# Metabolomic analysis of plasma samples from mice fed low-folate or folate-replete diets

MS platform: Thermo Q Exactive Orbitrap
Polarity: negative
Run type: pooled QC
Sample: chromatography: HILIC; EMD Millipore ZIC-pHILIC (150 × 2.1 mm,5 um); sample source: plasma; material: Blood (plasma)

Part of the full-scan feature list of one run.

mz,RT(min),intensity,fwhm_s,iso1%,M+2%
79.957,12.33,4.9e4,11,-,-
312.894,12.33,4.7e4,15,-,-
338.855,12.33,3.6e4,5,-,-
258.882,12.33,3.5e4,14,-,-
307.987,12.33,3.3e4,14,-,-
320.884,12.33,3.2e4,9,-,-
240.888,12.33,3.0e4,8,-,-
217.909,12.33,2.6e4,8,-,-
471.962,12.33,1.9e4,9,-,-
164.984,12.33,1.7e4,58,-,-
218.906,12.35,1.4e5,8,-,-
314.863,12.35,1.3e5,6,-,-
175.937,12.35,1.2e5,9,-,-
356.890,12.35,1.1e5,9,-,-
232.884,12.35,9.8e4,8,-,-
456.808,12.35,9.3e4,7,-,-
195.927,12.35,8.6e4,6,-,-
196.932,12.35,7.6e4,6,-,-
278.912,12.35,7.5e4,8,-,-
296.922,12.35,5.9e4,8,-,-
176.917,12.35,5.9e4,6,-,-
330.843,12.35,5.0e4,6,-,-
232.875,12.35,4.8e4,8,-,-
352.834,12.35,4.6e4,7,-,-
380.824,12.35,4.5e4,9,-,-
214.918,12.35,3.7e4,15,-,-
472.783,12.35,3.5e4,7,-,-
360.861,12.35,3.2e4,15,-,-
355.893,12.35,3.1e4,6,-,-
262.870,12.35,3.0e4,11,-,-
406.016,12.35,3.0e4,5,-,-
352.824,12.35,2.9e4,6,-,-
158.010,12.35,2.6e4,42,-,-
400.853,12.35,2.5e4,18,-,-
380.811,12.35,2.4e4,7,-,-
374.806,12.35,2.4e4,7,-,-
430.864,12.35,2.2e4,11,-,-
220.942,12.35,1.9e4,6,-,-
97.960,12.37,1.2e5,9,-,-
152.918,12.37,1.1e5,13,-,-
134.916,12.37,9.3e4,11,-,-
358.842,12.37,9.0e4,11,-,-
224.907,12.37,9.0e4,17,-,-
374.900,12.37,8.8e4,9,30,-
276.848,12.37,7.9e4,13,-,-
238.879,12.37,5.6e4,11,-,-
217.949,12.37,5.4e4,11,-,-
236.884,12.37,5.0e4,5,-,-
427.998,12.37,4.4e4,8,-,-
402.806,12.37,3.8e4,9,-,-
314.878,12.37,3.7e4,8,-,-
460.863,12.37,3.1e4,5,-,-
252.929,12.37,3.0e4,9,-,-
277.916,12.37,2.7e4,6,-,-
316.870,12.37,2.6e4,9,-,-
478.790,12.37,2.5e4,7,-,-
240.881,12.37,2.4e4,12,-,-
478.831,12.37,2.4e4,15,-,-
420.843,12.37,2.3e4,8,-,-
358.852,12.37,2.3e4,9,-,-
330.864,12.37,2.1e4,24,-,-
135.971,12.37,2.0e4,30,-,-
418.780,12.37,2.0e4,7,-,-
396.787,12.37,1.9e4,7,-,-
438.838,12.37,1.9e4,7,-,-
400.897,12.37,1.7e4,9,-,-
316.859,12.37,1.7e4,5,-,-
295.926,12.37,1.5e4,6,-,-
274.897,12.39,6.9e4,15,-,-
254.866,12.39,5.5e4,11,-,-
378.871,12.39,4.1e4,12,-,-
255.911,12.39,3.9e4,7,-,-
449.980,12.39,3.3e4,8,-,-
358.830,12.39,2.8e4,8,-,-
398.862,12.39,2.4e4,19,-,-
300.894,12.39,2.2e4,13,-,-
93.019,12.39,2.1e4,115,-,-
126.905,12.39,2.0e4,17,-,-
456.849,12.41,3.1e4,14,-,-
374.816,12.41,3.1e4,7,-,-
252.886,12.41,2.8e4,15,-,-
131.072,12.41,2.4e4,33,-,-
151.052,12.41,2.1e4,58,-,-
211.135,12.41,1.9e4,128,-,-
250.987,12.41,1.7e4,7,-,-
90.028,12.41,1.5e4,14,-,-
449.953,12.43,7.7e4,6,-,-
528.926,12.43,5.2e4,6,-,-
378.844,12.43,2.9e4,14,-,-
380.907,12.43,2.8e4,48,-,-
298.887,12.43,2.3e4,18,-,-
102.020,12.43,1.9e4,24,-,-
200.952,12.43,1.7e4,6,-,-
258.894,12.45,5.6e4,21,-,-
234.914,12.45,5.0e4,10,-,-
330.031,12.45,2.6e4,15,-,-
219.052,12.45,2.1e4,12,-,-
276.893,12.45,2.1e4,12,-,-
544.847,12.45,1.7e4,10,-,-
396.867,12.47,1.1e5,11,-,-
484.881,12.47,1.1e5,7,26,-
474.844,12.47,8.9e4,10,42,-
414.877,12.47,7.0e4,8,25,-
189.041,12.47,5.5e4,17,-,-
407.903,12.47,5.3e4,12,-,-
502.930,12.47,4.9e4,7,-,-
252.982,12.47,3.8e4,16,-,-
395.870,12.47,3.5e4,8,-,-
252.925,12.47,3.4e4,10,-,-
388.893,12.47,3.2e4,21,-,-
466.870,12.47,2.9e4,18,-,-
473.847,12.47,2.6e4,8,-,-
274.868,12.47,2.3e4,19,-,-
243.088,12.47,2.0e4,67,-,-
273.884,12.47,1.9e4,47,-,-
241.218,12.47,1.9e4,269,-,-
125.900,12.48,8.0e4,5,-,-
212.990,12.48,5.5e4,11,-,-
213.002,12.48,4.3e4,16,-,-
231.001,12.48,4.2e4,16,-,-
562.859,12.48,3.8e4,5,-,-
126.989,12.48,2.4e4,12,-,-
350.861,12.48,2.3e4,35,-,-
187.025,12.48,2.3e4,25,-,-
199.062,12.48,1.8e4,54,-,-
245.067,12.48,1.6e4,17,-,-
138.056,12.48,1.5e4,33,-,-
370.870,12.50,1.4e5,47,-,-
191.057,12.50,1.9e4,49,-,-
376.863,12.50,1.6e4,12,-,-
172.965,12.52,3.1e4,22,-,-
223.135,12.52,2.8e4,228,-,-
352.859,12.52,2.5e4,28,-,-
172.993,12.52,2.4e4,40,-,-
125.900,12.54,7.7e4,13,-,-
189.125,12.54,4.8e4,12,-,-
279.164,12.54,3.0e4,40,-,-
366.928,12.54,2.8e4,26,-,-
412.075,12.54,2.2e4,44,-,-
140.036,12.54,1.9e4,27,-,-
210.114,12.54,1.9e4,12,-,-
157.015,12.56,5.5e4,11,-,-
234.984,12.56,4.6e4,16,-,-
205.036,12.56,3.9e4,19,-,-
279.907,12.56,2.3e4,46,-,-
132.031,12.56,2.1e4,34,-,-
210.932,12.58,6.9e4,44,-,-
216.982,12.58,3.6e4,14,-,-
390.951,12.58,2.6e4,31,-,-
545.119,12.58,2.3e4,34,-,-
197.083,12.58,1.8e4,53,-,-
305.049,12.60,5.3e4,19,-,-
111.045,12.60,2.4e4,99,-,-
209.935,12.60,2.2e4,44,-,-
235.922,12.62,1.7e4,48,-,-
311.170,12.64,3.4e4,42,-,-
79.957,12.64,2.8e4,64,-,-
200.952,12.64,2.0e4,7,-,-
175.955,12.64,2.0e4,52,-,-
151.052,12.64,1.9e4,18,-,-
278.929,12.64,1.6e4,18,-,-
99.009,12.64,1.6e4,92,-,-
343.065,12.66,3.3e4,48,-,-
172.970,12.66,2.2e4,11,-,-
396.837,12.66,2.2e4,8,-,-
329.125,12.66,2.0e4,124,-,-
240.144,12.66,1.8e4,32,-,-
357.084,12.66,1.8e4,14,-,-
381.204,12.66,1.7e4,16,-,-
309.102,12.66,1.7e4,19,-,-
286.913,12.68,1.2e5,41,-,-
467.142,12.68,8.4e4,44,32,-
411.091,12.68,7.2e4,43,-,-
311.902,12.68,6.8e4,49,-,-
430.837,12.68,3.3e4,41,-,-
215.093,12.68,2.9e4,50,-,-
372.867,12.68,2.7e4,41,-,-
119.035,12.68,2.2e4,71,-,-
118.051,12.68,2.0e4,47,-,-
285.155,12.68,1.8e4,12,-,-
198.078,12.68,1.8e4,20,-,-
123.046,12.68,1.7e4,22,-,-
214.940,12.68,1.6e4,13,-,-
196.904,12.70,2.1e4,56,-,-
221.801,12.70,2.0e4,33,-,-
156.952,12.72,4.2e4,60,-,-
310.130,12.72,3.5e4,45,-,-
184.062,12.72,3.1e4,55,-,-
364.890,12.72,2.9e4,28,-,-
154.063,12.72,2.8e4,49,-,-
164.036,12.72,2.5e4,47,-,-
135.030,12.72,2.0e4,46,-,-
302.929,12.72,2.0e4,120,-,-
239.093,12.72,1.9e4,272,-,-
127.015,12.72,1.7e4,193,-,-
288.910,12.74,6.1e4,35,-,-
274.881,12.74,2.9e4,52,-,-
461.161,12.74,2.0e4,56,-,-
385.064,12.74,1.7e4,20,-,-
181.062,12.74,1.7e4,42,-,-
